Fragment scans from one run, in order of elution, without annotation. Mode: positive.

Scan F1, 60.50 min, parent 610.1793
149.0441 15
221.0832 32
239.0937 9
266.9975 12
281.0497 20
285.0082 19
299.0601 14
355.0681 100
400.9823 16
415.0344 11

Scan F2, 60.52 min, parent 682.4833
115.9094 9
204.1162 7
251.7390 7
283.2619 24
297.2767 39
311.2924 100
312.2968 46
313.2994 18
347.2995 7
402.8647 6

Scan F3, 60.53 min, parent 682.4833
283.2355 18
297.3031 47
311.2745 66
312.3130 30
313.3723 18
626.4146 19
646.6886 17
647.6682 26
664.6064 100
665.6394 38

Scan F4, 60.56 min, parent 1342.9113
609.3012 64
818.1053 40
858.6791 45
889.6497 47
900.4999 43
1111.6930 69
1230.9006 46
1301.2284 60
1324.1423 45
1325.0116 100

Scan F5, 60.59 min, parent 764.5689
102.1271 100
184.0725 59
185.0759 15
186.0767 5

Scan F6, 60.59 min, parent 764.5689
184.0854 100
185.0424 21
186.1357 5
578.5427 3
579.5562 72
663.6386 4
721.7376 8
746.0082 4
746.8548 10
747.8315 6

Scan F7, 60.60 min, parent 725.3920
351.4289 22
364.3445 21
365.3225 28
627.7427 36
666.4801 18
668.5964 17
669.5447 81
707.0187 26
707.7580 100
708.5014 46

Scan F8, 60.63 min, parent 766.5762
184.1182 7
361.2722 19
378.3617 12
389.3180 5
392.4291 5
406.3132 100
581.5933 6
625.5724 9
748.6661 24
749.6184 9

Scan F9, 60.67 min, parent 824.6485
184.0484 100
185.0831 3
454.5255 25
641.6213 8
683.6611 11
765.6132 45
806.9943 6
807.6631 10

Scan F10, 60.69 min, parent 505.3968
123.1229 9
137.1321 8
151.1741 8
323.3579 9
337.3901 8
351.3727 7
365.4420 8
486.7304 8
487.5866 100
488.4771 7

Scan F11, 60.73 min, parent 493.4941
241.1890 4
311.3026 4
325.3489 5
353.4097 4
409.4848 6
435.4907 12
437.4804 4
448.4048 12
475.5230 100
476.5213 7

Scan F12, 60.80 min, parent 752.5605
361.3690 22
364.3675 28
389.3763 15
390.3381 5
392.3069 100
611.6566 7
628.5199 11
696.6378 6
709.6048 15
734.6381 34

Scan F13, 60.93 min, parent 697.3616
323.3041 95
323.9455 4
339.9825 23
677.7158 2
678.7053 4
680.2132 100

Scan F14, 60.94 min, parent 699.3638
305.3771 7
323.3502 47
324.3760 17
325.3177 26
340.1073 10
342.1252 14
475.4571 6
568.6779 7
680.6750 9
682.2077 100

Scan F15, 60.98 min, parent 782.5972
389.3092 14
390.2999 28
391.3430 23
392.2968 51
393.2853 71
394.2672 36
641.5773 100
723.5062 10
739.5065 4
764.6308 25

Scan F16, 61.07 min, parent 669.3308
283.2566 41
295.2672 77
311.3026 45
339.9590 33
429.1647 15
612.5483 23
613.4662 54
650.7518 32
651.7487 100
652.4009 80

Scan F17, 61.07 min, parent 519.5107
95.0848 67
97.1004 53
109.1005 100
111.1161 47
123.1162 96
137.1318 97
151.1474 47
165.1629 37
183.1371 49
501.5002 39

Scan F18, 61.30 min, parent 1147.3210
384.3114 40
429.0345 33
596.8163 100
659.7964 55
822.7579 33
998.9053 45
1045.3563 36
1112.1913 40
1130.1101 41
1131.3647 50

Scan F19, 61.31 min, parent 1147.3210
425.5052 19
430.1709 26
539.5331 19
641.2200 44
644.6266 22
660.7650 21
825.7517 19
984.8816 85
985.8244 22
1112.0795 100

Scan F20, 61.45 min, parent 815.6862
184.0753 100
185.0636 29
186.0629 9
797.7685 29

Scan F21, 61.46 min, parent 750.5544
184.0256 100
185.0338 20
186.0047 10
364.2208 3
390.4205 3
479.3436 2
626.6046 32
663.5961 5
732.5728 5
733.6070 2

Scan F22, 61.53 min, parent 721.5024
184.0918 100
580.4296 14
663.7104 13
665.6483 8
675.7976 9
676.7480 11
685.8300 9
702.8444 10
703.7245 29
704.7169 25

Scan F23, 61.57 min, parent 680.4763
311.2864 27
617.6825 13
622.5728 10
623.5137 14
624.4351 100
644.8210 12
645.7842 15
661.9001 11
662.6545 57
663.6323 48

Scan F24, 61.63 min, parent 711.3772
319.3243 20
337.3461 100
339.9884 24
370.4270 3
565.7603 4
655.6999 5
666.6160 2
692.1436 4
693.0777 9
694.3014 70

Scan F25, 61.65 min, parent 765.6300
198.1569 10
311.3203 8
316.2063 10
368.3688 100
394.3647 10
481.3884 81
568.4681 35
580.5884 5
690.6187 72
733.6999 4

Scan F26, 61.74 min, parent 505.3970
109.1481 6
123.0969 8
137.1509 8
165.2014 6
235.1739 6
447.4849 8
449.4280 7
469.5181 11
486.7019 9
487.5804 100

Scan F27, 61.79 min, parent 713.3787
337.3102 63
338.3425 28
339.2880 47
342.0922 20
439.3498 18
468.4324 19
657.5100 17
677.7986 18
695.7663 85
696.4241 100

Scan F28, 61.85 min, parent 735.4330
184.1182 4
322.0306 28
361.3744 36
378.8047 7
379.4281 100
716.9310 6
718.3627 49

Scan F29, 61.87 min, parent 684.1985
149.0443 26
221.0836 45
225.0422 25
281.0501 18
285.0086 16
341.0164 100
355.0688 66
359.0271 69
400.9831 17
429.0868 40

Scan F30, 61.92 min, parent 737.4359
322.0977 15
323.0292 7
324.0581 16
361.3561 27
362.4246 14
379.3469 73
380.4425 44
381.3956 50
718.7182 9
720.2199 100

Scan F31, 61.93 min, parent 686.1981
149.0442 50
221.0834 69
341.0160 94
342.0163 53
343.0141 100
355.0684 52
357.0661 67
359.0270 66
361.0241 74
431.0845 52

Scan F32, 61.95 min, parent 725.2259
323.3254 23
454.4965 28
578.6343 40
627.7098 21
666.6561 19
668.8125 21
669.6894 75
706.8864 39
707.6616 100
708.4910 56

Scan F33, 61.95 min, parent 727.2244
388.1750 17
428.4022 17
454.3618 16
475.3968 31
609.7392 17
625.6680 23
684.6575 18
708.9470 27
709.7492 100
710.6460 23

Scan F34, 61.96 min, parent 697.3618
305.3531 18
323.3715 97
324.1380 2
340.0199 27
566.7465 4
640.6094 2
641.6345 11
678.7415 8
680.1990 100

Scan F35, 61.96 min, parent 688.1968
149.0442 68
221.0834 47
223.0795 43
225.0422 39
341.0159 40
342.0167 42
343.0142 100
344.0138 46
345.0120 47
361.0247 74

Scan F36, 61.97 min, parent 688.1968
283.2227 9
343.0081 13
357.0707 23
358.0447 10
359.0356 13
429.0653 15
430.1065 25
431.1128 100
432.0815 62
433.0616 88

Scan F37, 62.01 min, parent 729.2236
356.1361 13
430.1652 16
456.1179 18
669.5406 30
670.4448 15
671.7565 18
683.6537 13
685.5655 19
710.6787 48
711.7524 100

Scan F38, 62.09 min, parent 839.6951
184.0579 99
370.4283 5
468.5739 63
469.5543 100
470.5263 34
654.6713 10
656.6482 4
779.6240 6
780.6470 33
821.7234 32

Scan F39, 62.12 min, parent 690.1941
223.0796 50
343.0136 80
344.0144 64
345.0117 100
357.0655 56
359.0633 68
361.0260 59
362.0254 50
363.0220 67
433.0822 46

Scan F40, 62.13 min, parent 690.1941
358.0329 13
359.1568 18
431.0690 33
432.0898 43
433.0716 100
434.0958 40
435.0734 40
633.4490 26
634.4409 100
672.7908 16

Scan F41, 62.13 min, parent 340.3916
324.9851 5
326.9651 1
340.3923 100

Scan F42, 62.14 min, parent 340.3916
266.2675 5
324.9911 100

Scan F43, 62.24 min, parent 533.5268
95.0848 57
97.1005 35
109.1006 100
113.0591 88
123.1163 90
137.0954 36
137.1319 75
151.1475 64
155.1061 45
533.5206 56

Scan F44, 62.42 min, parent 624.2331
147.0651 11
149.0443 35
207.0317 21
221.0836 100
225.0421 53
239.0941 30
281.0501 30
295.1019 36
299.0606 20
369.1204 11

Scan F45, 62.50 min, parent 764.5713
184.0384 18
255.2528 14
465.3605 14
467.3489 56
491.3722 100
493.4858 13
575.6069 44
579.5537 57
746.7617 22
747.7341 27

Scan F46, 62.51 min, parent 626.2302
149.0441 43
207.0317 21
221.0834 100
222.0840 29
223.0799 42
225.0419 62
227.0383 26
239.0940 32
281.0495 26
295.1018 29

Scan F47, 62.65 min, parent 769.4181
395.3881 40
628.5853 4
712.6612 4
750.8699 7
752.3340 100

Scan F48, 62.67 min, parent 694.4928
620.6746 13
631.7924 12
634.7390 29
636.7427 14
638.6024 19
639.5551 15
659.7988 27
675.9999 17
676.7693 91
677.6759 100

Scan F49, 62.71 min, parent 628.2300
221.1060 14
223.0926 20
297.1104 26
341.3296 77
342.3544 20
371.1463 25
372.2047 12
373.1915 18
609.7640 15
611.1205 100

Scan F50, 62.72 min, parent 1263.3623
656.5792 61
797.6083 58
901.7209 90
964.9453 69
1034.1154 53
1164.3745 54
1238.2538 56
1244.4786 56
1245.0851 96
1247.0354 100

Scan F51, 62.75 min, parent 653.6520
311.2733 4
341.3800 5
541.4706 4
561.6016 6
566.6053 4
595.5956 8
597.4448 100
598.4396 4
635.6395 40
636.6143 12

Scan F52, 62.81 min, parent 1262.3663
478.4315 23
637.4325 22
660.5294 22
805.8854 42
1116.0483 38
1133.6251 21
1226.2664 47
1232.6783 22
1244.8356 100
1245.9596 23

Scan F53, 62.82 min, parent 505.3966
123.1515 8
125.1571 6
137.0939 9
151.1922 13
235.1315 10
421.4225 7
447.5303 9
469.5005 7
486.6687 16
487.5712 100

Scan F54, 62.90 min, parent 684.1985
149.0442 36
221.0834 46
225.0420 27
281.0498 19
285.0085 20
341.0161 100
355.0685 53
359.0269 71
400.9826 16
429.0866 23

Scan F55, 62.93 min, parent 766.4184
184.0320 38
264.2764 28
482.5610 29
625.6455 62
641.7742 34
710.5989 30
723.6262 40
747.7081 37
748.7136 100
749.5657 78

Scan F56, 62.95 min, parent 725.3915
333.3980 27
339.9918 24
351.3934 100
706.3116 5
708.2842 64

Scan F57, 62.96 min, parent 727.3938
333.4020 24
335.3816 7
340.0230 14
341.0395 9
342.0500 7
351.3631 74
353.4239 41
709.0434 20
710.3567 100

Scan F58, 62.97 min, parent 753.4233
364.3353 46
365.2610 26
392.3826 48
393.3461 41
612.6685 45
696.6487 42
697.7075 66
734.8251 43
735.7726 100
736.5099 93

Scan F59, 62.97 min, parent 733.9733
153.8936 4
184.0725 100
185.0759 12
239.1169 3
262.9997 3
264.2236 3
340.1125 3
570.1329 3
656.3190 4

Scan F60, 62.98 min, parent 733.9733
184.0427 100
592.7023 6
645.6635 7
659.7825 4
673.6413 9
675.7187 5
687.7147 5
697.8187 7
715.7110 29
716.7651 8

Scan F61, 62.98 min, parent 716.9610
609.3434 16
656.5851 16
657.6272 18
658.7375 10
660.7029 9
661.6420 34
671.0112 10
681.7371 14
698.6989 100
699.7296 77

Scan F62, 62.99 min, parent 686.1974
221.0833 67
341.0161 79
342.0164 49
343.0136 100
355.0684 79
356.0688 44
357.0661 81
359.0267 65
361.0244 72
431.0849 98

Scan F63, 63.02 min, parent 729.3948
335.3766 28
342.0215 31
342.9766 20
352.3482 68
353.3578 100
355.4191 15
669.8724 10
710.8608 17
711.8719 64
712.4849 88

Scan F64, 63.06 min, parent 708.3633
339.7674 6
351.3016 19
651.6978 9
652.7169 9
663.4669 100
672.8680 5
673.8091 10
689.7466 14
690.6750 42
691.7231 16

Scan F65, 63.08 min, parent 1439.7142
710.5472 59
827.8146 40
836.6699 45
863.5309 40
864.7933 65
1363.5580 39
1376.7238 40
1417.5588 41
1421.1318 46
1422.2305 100

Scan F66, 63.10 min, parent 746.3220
184.0350 96
304.0342 6
604.6282 6
605.6071 100
685.8352 13
709.7020 6
710.6790 4
727.7360 46
728.6895 28
729.4368 14

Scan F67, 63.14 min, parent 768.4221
184.0135 45
392.4124 14
627.6431 100
670.7457 7
709.7503 8
711.5668 37
712.7158 37
749.8260 36
750.7881 94
751.6173 29

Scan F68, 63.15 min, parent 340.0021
104.0158 2
121.0186 2
130.9909 14
196.9825 5
216.9880 1
218.9842 3
230.0203 1
263.0100 1
276.0416 22
340.0034 100

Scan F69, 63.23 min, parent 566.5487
240.2744 13
267.3081 100
282.2993 76
298.3202 15
300.3491 36
310.3448 48
328.3522 15
537.7008 18
548.6301 90
549.5791 18

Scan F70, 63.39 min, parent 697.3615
305.2527 10
311.2869 100
312.3683 25
323.3107 68
339.9488 19
640.5726 4
641.5215 56
678.7209 20
679.8594 52
680.4621 39

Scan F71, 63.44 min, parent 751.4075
339.9485 15
371.0261 17
372.0319 10
373.0179 12
377.3658 9
594.3036 5
608.1974 7
622.3337 6
695.5609 10
734.3254 100

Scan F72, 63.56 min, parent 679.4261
441.4567 3
567.2996 27
619.7838 3
621.8250 3
623.3683 100
624.1503 3
643.7879 2
660.7465 6
661.7363 39
662.7186 4

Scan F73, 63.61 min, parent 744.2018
147.0650 19
149.0442 59
221.0834 42
225.0421 25
281.0499 100
299.0605 68
341.0162 72
355.0684 41
359.0270 53
415.0350 51

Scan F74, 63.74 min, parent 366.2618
136.1741 36
154.8650 36
197.0576 52
213.0685 36
215.0831 36
248.7654 37
259.9171 36
321.2949 78
336.1283 36
366.2649 100

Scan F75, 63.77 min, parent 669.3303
295.2254 39
340.0037 14
356.4221 8
556.4365 9
611.5315 11
612.5280 100
613.4911 85
650.6614 61
651.7412 67
652.3903 34

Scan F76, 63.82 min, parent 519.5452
123.1640 9
165.2109 8
309.3421 8
351.3554 9
393.3561 10
435.4164 12
461.4762 19
483.5624 10
501.5604 100
502.5184 9

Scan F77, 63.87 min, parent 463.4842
109.0934 13
123.1618 20
151.1537 27
165.1674 16
193.2155 25
323.3070 14
337.4135 13
393.4268 13
445.4974 100
446.3978 13

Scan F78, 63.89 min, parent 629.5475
341.2929 32
345.2336 36
355.3102 54
356.3039 62
383.2748 31
384.3455 41
412.3650 21
524.5045 85
610.6645 41
611.6085 100

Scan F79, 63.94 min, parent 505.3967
139.1454 4
151.0836 14
165.1813 7
221.2736 4
407.4702 6
447.5249 6
469.5437 8
486.4945 9
487.5832 100
488.7001 15

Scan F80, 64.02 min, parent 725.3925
333.3864 28
339.9968 22
350.4297 2
351.3861 100
669.5052 9
706.8224 15
708.1290 73
708.8005 2

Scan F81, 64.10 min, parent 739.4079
340.0062 27
347.3711 34
365.3647 100
370.4115 11
606.6683 2
683.5260 3
720.5408 7
721.7275 19
722.4598 49

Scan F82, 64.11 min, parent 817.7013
184.1016 100
185.0393 26
186.0310 9
632.6812 3
799.7800 31

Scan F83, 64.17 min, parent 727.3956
333.3434 16
342.0655 16
351.4004 69
352.3815 16
580.6901 17
669.7504 19
671.6392 19
708.9369 49
709.7900 100
710.4852 68

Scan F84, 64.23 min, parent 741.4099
340.1013 13
341.3240 8
342.0594 17
347.3986 24
365.3734 59
367.4464 53
468.4792 22
683.8276 9
722.8556 10
724.1052 100

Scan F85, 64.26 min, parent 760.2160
149.0441 87
184.0725 63
221.0834 65
281.0499 100
283.0471 46
299.0604 74
341.0161 57
343.0136 43
359.0271 47
417.0328 49

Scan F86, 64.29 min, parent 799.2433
184.0450 35
185.0751 5
615.7361 6
657.7203 22
658.6612 26
739.6418 100
740.7119 39
755.5787 4
780.7142 20
781.8233 38

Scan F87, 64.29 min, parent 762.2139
149.0442 98
184.0726 100
221.0836 52
281.0501 73
283.0472 89
299.0605 48
301.0577 63
343.0141 74
361.0244 53
417.0328 52

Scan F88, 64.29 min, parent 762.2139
281.0980 50
282.0977 48
283.0854 80
284.0616 28
431.1356 56
432.1395 27
433.1153 34
505.1841 95
506.1822 63
507.1587 100

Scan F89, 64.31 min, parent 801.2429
184.0941 100
427.7116 4
659.7570 31
660.8583 13
740.7881 5
741.7642 13
745.6628 4
764.9738 4
782.8624 31
783.8563 25

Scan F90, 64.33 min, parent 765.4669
283.1354 23
284.0948 20
324.1256 18
389.4121 29
391.4597 36
407.4609 100
508.1760 36
509.2072 19
747.8868 31
748.5790 66

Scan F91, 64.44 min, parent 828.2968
184.0620 100
643.7791 3
687.6812 78
769.9702 2
810.1531 5
810.9449 4

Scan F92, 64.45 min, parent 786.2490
184.0281 25
390.3172 9
391.2689 8
392.2741 32
393.2693 36
394.3083 13
475.3768 8
645.6466 100
767.7203 32
768.7783 11

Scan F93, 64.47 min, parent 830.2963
184.0608 100
185.1186 14
186.2059 5
645.5589 8
688.7443 7
689.6994 46
771.6055 5
787.6813 6
811.8779 11
812.8394 18

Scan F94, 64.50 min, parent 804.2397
184.0662 100
185.0430 18
619.6301 8
661.8702 3
662.6641 27
663.6453 30
680.7041 5
785.8568 6
786.9452 7
787.9746 8

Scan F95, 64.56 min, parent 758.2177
147.0649 19
149.0440 54
221.0832 45
225.0418 22
281.0497 100
299.0601 62
341.0158 67
355.0683 44
359.0266 48
415.0346 54

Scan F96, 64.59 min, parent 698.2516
147.0650 16
149.0442 46
207.0315 22
221.0834 100
225.0420 59
239.0940 31
281.0499 41
295.1017 35
299.0605 27
369.1202 15

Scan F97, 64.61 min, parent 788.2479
184.0979 100
185.1508 5
393.3703 3
603.6000 58
645.7104 9
646.6940 70
647.6959 26
751.9667 4
769.8175 34
770.8337 21

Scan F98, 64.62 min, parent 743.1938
309.2890 22
311.3290 28
363.1465 58
419.2170 100
475.2534 68
683.7364 18
685.7919 10
687.6351 19
724.7999 32
725.7379 58

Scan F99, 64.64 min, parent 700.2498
149.0441 61
207.0314 25
221.0833 100
222.0840 27
223.0797 30
225.0418 60
239.0939 29
281.0498 34
295.1016 26
299.0600 23

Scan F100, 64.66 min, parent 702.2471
149.0441 62
151.0408 29
221.0833 100
222.0841 44
223.0799 84
225.0420 59
227.0381 44
239.0938 28
283.0470 40
297.0987 31

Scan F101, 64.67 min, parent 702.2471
221.0454 30
222.0482 17
223.0573 30
295.0633 20
297.0786 36
371.1279 44
372.1220 21
373.0910 21
683.6954 19
685.0359 100

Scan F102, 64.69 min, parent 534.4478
268.3111 96
270.2843 16
284.2803 29
338.3878 16
450.4769 13
492.5922 10
499.5127 16
515.6985 16
516.5336 100
517.5250 23

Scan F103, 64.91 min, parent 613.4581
264.2674 87
265.2707 31
389.2097 9
445.2716 84
496.5434 22
500.3266 25
501.3339 100
539.3855 15
557.3966 82
613.4608 28

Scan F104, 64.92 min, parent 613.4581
264.2982 31
265.2709 7
445.2974 4
496.5993 8
500.5860 2
501.3722 24
550.6285 4
557.3995 100
594.6516 3
595.6283 3

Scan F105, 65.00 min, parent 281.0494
97.0640 1
103.0017 1
114.9588 1
150.0264 3
151.0266 2
155.0380 1
219.7729 1
281.0499 100

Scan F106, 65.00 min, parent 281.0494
149.1371 13
150.0955 9
151.0371 23
205.0194 17
206.0762 37
207.1224 100
221.0651 8
225.1726 6
245.2793 8
263.3205 32

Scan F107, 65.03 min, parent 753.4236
340.0152 22
361.3871 33
378.4132 3
379.3778 100
380.1006 2
735.0578 3
736.3289 44

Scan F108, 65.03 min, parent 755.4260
340.1113 23
341.1858 13
342.0984 22
362.4210 18
379.3909 100
380.4078 67
381.4197 70
736.3719 6
737.8367 33
738.4791 77

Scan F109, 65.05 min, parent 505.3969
109.1213 6
123.1275 12
137.1697 7
151.1975 15
281.0988 7
283.2451 7
417.3593 6
421.4939 7
469.4478 9
487.4600 100

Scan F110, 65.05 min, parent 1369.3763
281.1776 8
341.0399 15
355.1372 24
356.1290 14
429.1507 28
431.0914 20
503.1748 11
504.3402 9
1334.1713 25
1335.2916 100

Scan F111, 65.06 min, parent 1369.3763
355.0889 22
429.2665 46
503.1800 13
504.1707 24
822.4757 15
1293.7310 11
1333.8372 100
1334.6110 58
1351.2455 18
1352.2594 16

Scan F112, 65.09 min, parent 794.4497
123.1160 8
184.0725 100
197.1126 9
248.7482 6
264.2650 12
306.3670 6
355.2844 7
368.3447 9
679.8687 7
709.1770 6

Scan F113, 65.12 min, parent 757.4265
281.0284 16
342.0742 19
362.3909 16
363.3976 25
380.4385 47
381.3990 100
503.1974 15
697.8588 14
739.7243 50
740.4503 85

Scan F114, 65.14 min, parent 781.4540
392.2568 16
479.4436 8
639.6954 35
640.6440 100
723.6846 10
745.7491 8
746.7641 12
762.6547 22
763.7451 53
764.5931 19

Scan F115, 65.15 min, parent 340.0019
91.0078 1
104.0158 2
121.0184 1
130.9908 14
196.9823 5
216.9882 1
218.9841 3
263.0099 2
276.0416 23
340.0033 100

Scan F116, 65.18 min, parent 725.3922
95.0849 2
109.1009 2
340.0040 4
403.2037 4
501.3093 4
557.3729 31
613.4355 100
669.4986 21

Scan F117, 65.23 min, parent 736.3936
184.0614 21
255.0934 23
536.6412 15
635.8204 17
675.7720 16
700.9874 33
701.6552 67
717.7717 65
718.7191 100
719.6042 87

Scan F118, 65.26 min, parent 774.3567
184.0519 76
435.6746 8
632.5982 12
633.7004 100
713.7139 19
714.6805 13
715.7370 8
737.8361 11
755.8339 68
756.8671 57

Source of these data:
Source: Homo sapiens
MS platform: LTQ Orbitrap Velos
Preparation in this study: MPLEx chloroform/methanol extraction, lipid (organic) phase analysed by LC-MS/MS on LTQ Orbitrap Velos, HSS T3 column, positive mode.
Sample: method: lipidomics, positive mode, HSS T3 column, LTQ Orbitrap Velos; treatment: icMERS-CoV infection; material: primary human microvascular endothelial cells; time: 48 h; extract: MPLEx chloroform phase (lipids)
Study: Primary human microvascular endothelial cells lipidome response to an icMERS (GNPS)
